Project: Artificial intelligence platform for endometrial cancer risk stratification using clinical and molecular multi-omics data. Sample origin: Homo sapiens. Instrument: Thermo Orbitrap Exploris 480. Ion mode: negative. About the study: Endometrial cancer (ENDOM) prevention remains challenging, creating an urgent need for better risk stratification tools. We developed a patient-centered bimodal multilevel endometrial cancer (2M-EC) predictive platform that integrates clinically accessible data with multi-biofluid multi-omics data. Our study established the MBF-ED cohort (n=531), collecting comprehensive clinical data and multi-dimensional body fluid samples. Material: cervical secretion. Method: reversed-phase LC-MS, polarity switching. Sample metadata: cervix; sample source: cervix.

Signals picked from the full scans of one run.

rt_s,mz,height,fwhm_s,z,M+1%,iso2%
235,138.056,2.9e6,4,1,7,-
235,243.171,1.7e6,5,-,-,-
235,214.033,1.1e6,7,-,-,-
235,277.156,6.9e5,5,1,20,-
235,720.368,5.4e5,4,1,48,-
235,406.162,4.1e5,5,-,-,-
236,246.135,5.8e5,5,-,-,-
236,583.815,3.7e5,4,2,66,-
237,837.893,6.2e5,5,2,97,-
237,492.247,5.9e5,5,1,25,-
237,640.787,3.8e5,5,-,-,-
237,686.865,3.6e5,5,-,-,-
237,726.350,1.7e6,4,2,77,-
237,358.198,1.5e6,7,1,16,-
237,214.108,1.2e6,5,-,-,-
237,375.130,7.4e5,5,1,26,-
237,843.384,4.4e5,5,2,71,-
237,737.342,4.4e5,4,2,90,-
238,188.986,2.8e6,9,1,7,5
238,907.454,3.9e5,4,2,90,-
238,758.884,3.5e5,3,2,114,-
239,327.135,1.9e6,5,1,23,-
239,115.921,1.4e6,29,-,-,-
239,260.054,9.4e5,5,-,-,-
239,387.189,8.5e5,4,1,15,-
239,134.061,7.5e5,5,-,-,-
239,263.029,6.4e5,5,-,-,-
239,462.236,4.9e5,5,1,27,-
239,349.117,4.4e5,5,-,-,-
239,215.104,4.3e5,5,-,-,-
239,650.790,4.0e5,4,2,69,-
239,449.169,3.9e5,4,-,-,-
239,658.398,3.4e5,3,-,-,-
239,393.189,3.4e5,3,-,-,-
239,1138.086,1.2e6,4,2,136,-
239,605.761,8.8e5,5,2,64,-
239,758.389,7.9e5,3,3,111,-
239,87.045,7.5e5,7,-,-,-
239,1149.077,3.8e5,5,2,146,-
239,687.364,3.2e5,7,-,-,-
240,328.224,6.5e5,5,-,-,-
240,123.045,4.7e5,4,-,-,-
240,554.294,3.4e5,5,-,-,-
241,227.013,6.6e5,3,-,-,-
241,295.112,4.3e5,5,-,-,-
241,462.155,4.2e5,5,2,48,-
241,363.178,4.2e5,4,-,-,-
241,868.406,4.1e5,5,1,63,-
241,380.181,3.8e5,9,-,-,-
241,201.077,3.6e5,6,-,-,-
241,590.295,3.3e5,5,-,-,-
241,639.821,1.2e6,4,2,72,-
241,366.146,7.4e5,5,-,-,-
241,364.188,5.6e5,6,1,23,-
241,298.141,4.9e5,5,-,-,-
242,312.156,6.5e5,5,-,-,-
242,350.172,5.2e5,4,-,-,-
242,371.230,4.0e5,5,-,-,-
242,194.906,3.5e5,12,-,-,-
242,370.162,3.2e5,4,-,-,-
243,100.934,1.6e6,24,-,-,-
243,103.040,1.3e6,9,-,-,-
243,216.124,9.2e5,4,-,-,-
243,111.082,8.7e5,4,-,-,-
243,1128.892,6.5e5,4,3,278,-
243,477.235,6.2e5,5,1,29,-
243,589.297,5.9e5,4,-,-,-
243,286.141,5.0e5,5,-,-,-
243,500.752,4.9e5,4,2,48,-
243,270.066,4.3e5,3,-,-,-
243,747.370,4.0e5,5,2,93,-
243,1136.888,3.4e5,3,-,-,-
243,991.690,3.4e5,3,-,-,-
243,209.990,3.3e5,4,-,-,-
243,559.273,1.9e6,4,1,27,-
243,254.101,1.4e6,5,-,-,-
243,194.080,1.1e6,3,-,-,-
243,688.352,4.6e5,4,1,30,-
243,401.204,3.9e5,5,-,-,-
243,564.763,3.7e5,5,2,99,-
243,360.178,3.4e5,4,-,-,-
244,201.113,7.3e5,4,-,-,-
244,704.342,3.8e5,3,-,-,-
245,134.047,1.5e6,7,-,-,-
245,145.062,7.9e5,5,-,-,-
245,661.296,7.3e5,3,2,46,-
245,428.251,7.1e5,4,-,-,-
245,345.107,6.0e5,5,-,-,-
245,490.194,5.0e5,5,-,-,-
245,1167.256,4.7e5,5,-,-,-
245,911.460,4.3e5,3,-,-,-
245,296.082,4.3e5,3,-,-,-
245,229.119,2.2e6,5,1,18,-
245,451.219,6.6e5,5,1,30,-
245,1166.922,6.4e5,3,-,-,-
245,334.177,5.2e5,7,1,24,-
245,341.133,4.2e5,4,-,-,-
245,403.198,3.7e5,4,1,25,-
245,615.336,3.6e5,5,-,-,-
246,165.019,1.8e6,7,1,8,-
246,474.210,1.4e6,4,2,45,-
246,500.242,7.6e5,5,2,44,-
246,346.101,3.7e5,5,-,-,-
246,419.113,3.5e5,4,-,-,-
247,343.127,1.7e6,4,1,20,-
247,78.959,1.1e6,55,-,-,-
247,429.236,5.5e5,5,-,-,-
247,830.391,3.7e5,5,2,64,-
247,471.744,3.4e5,4,-,-,-
247,612.299,3.3e5,4,-,-,-
247,819.400,9.8e5,4,2,95,-
247,389.183,4.7e5,3,1,33,-
247,233.103,3.9e5,5,-,-,-
248,100.934,1.8e6,3,-,-,-
248,355.131,8.6e5,3,-,-,-
248,295.110,5.4e5,3,-,-,-
248,350.172,5.0e5,4,-,-,-
249,445.230,1.7e6,4,1,22,-
249,96.970,1.4e6,3,-,-,-
249,513.747,1.3e6,4,2,54,-
249,410.157,5.1e5,3,-,-,-
249,435.188,3.8e5,3,-,-,-
249,243.135,4.5e5,6,-,-,-
250,359.159,3.4e5,7,-,-,-
251,415.256,2.1e6,4,1,24,-
251,320.161,7.8e5,4,-,-,-
251,790.871,6.4e5,3,1,33,-
251,344.183,5.9e5,7,-,-,-
251,458.262,5.1e5,4,-,-,-
251,218.997,4.5e5,7,-,-,-
251,358.177,4.4e5,5,-,-,-
251,466.230,3.4e5,4,-,-,-
251,100.934,1.9e6,4,-,-,-
251,690.321,7.1e5,4,2,56,-
251,258.134,5.4e5,10,-,-,-
251,137.024,4.0e5,5,-,-,-
252,564.271,1.5e6,4,2,63,-
252,384.250,8.5e5,4,1,18,-
252,428.276,4.1e5,3,-,-,-
252,1074.039,3.9e5,3,2,97,-
252,725.342,3.7e5,6,2,119,-
252,542.776,3.4e5,3,-,-,-
253,96.970,1.6e6,7,-,-,-
253,103.040,1.4e6,9,-,-,-
253,413.277,7.3e5,3,-,-,-
253,449.204,3.9e5,5,-,-,-
253,277.156,3.2e6,8,1,16,-
253,228.124,8.9e5,4,-,-,-
253,300.193,8.6e5,7,1,20,-
253,975.556,3.5e5,3,2,93,-
254,115.921,1.7e6,17,-,-,-
254,444.246,1.5e6,6,1,18,-
254,197.129,7.9e5,4,-,-,-
254,196.011,7.8e5,6,-,-,-
254,543.278,7.2e5,6,1,25,-
254,712.795,3.9e5,5,2,76,-
255,683.271,5.6e5,4,-,-,-
255,500.309,4.7e5,4,-,-,-
255,363.120,4.5e5,4,-,-,-
255,585.786,3.6e5,3,2,48,-
255,159.066,7.6e5,5,-,-,-
255,779.817,4.0e5,5,2,92,-
255,493.750,3.7e5,4,-,-,-
256,158.082,2.0e6,5,1,9,-
256,93.034,7.1e5,8,-,-,-
256,171.012,6.3e5,5,-,-,-
256,348.193,6.1e5,3,-,-,-
256,479.215,4.1e5,3,1,33,-
256,388.173,3.3e5,5,-,-,-
256,867.940,3.2e5,4,2,88,-
257,330.203,6.6e5,12,-,-,-
257,387.225,5.1e5,4,-,-,-
257,360.177,3.3e5,5,-,-,-
257,103.040,1.3e6,5,-,-,-
257,117.929,9.1e5,53,-,-,-
257,1091.158,4.3e5,2,3,114,-
257,408.177,4.1e5,5,-,-,-
258,240.124,5.0e5,3,-,-,-
258,619.274,5.0e5,5,2,60,-
258,370.162,3.9e5,5,-,-,-
258,461.168,3.7e5,5,-,-,-
259,648.274,4.1e5,3,2,62,-
259,549.284,7.8e5,5,2,51,-
259,624.308,6.9e5,3,1,21,-
259,203.002,5.8e5,5,-,-,-
259,487.195,4.3e5,4,-,-,-
259,409.209,3.8e5,3,-,-,-
259,115.076,3.7e5,14,-,-,-
259,260.096,3.2e5,3,-,-,-
260,100.934,2.4e6,5,-,-,-
260,378.167,5.2e5,4,-,-,-
261,581.224,1.5e6,3,1,31,-
261,695.842,8.6e5,3,2,79,-
261,314.208,4.6e5,6,-,-,-
261,344.219,3.8e5,4,-,-,-
261,188.039,2.3e6,5,-,-,-
261,300.135,2.2e6,4,1,17,-
261,570.799,1.2e6,4,2,46,-
261,228.124,7.5e5,6,-,-,-
261,377.193,5.4e5,5,-,-,-
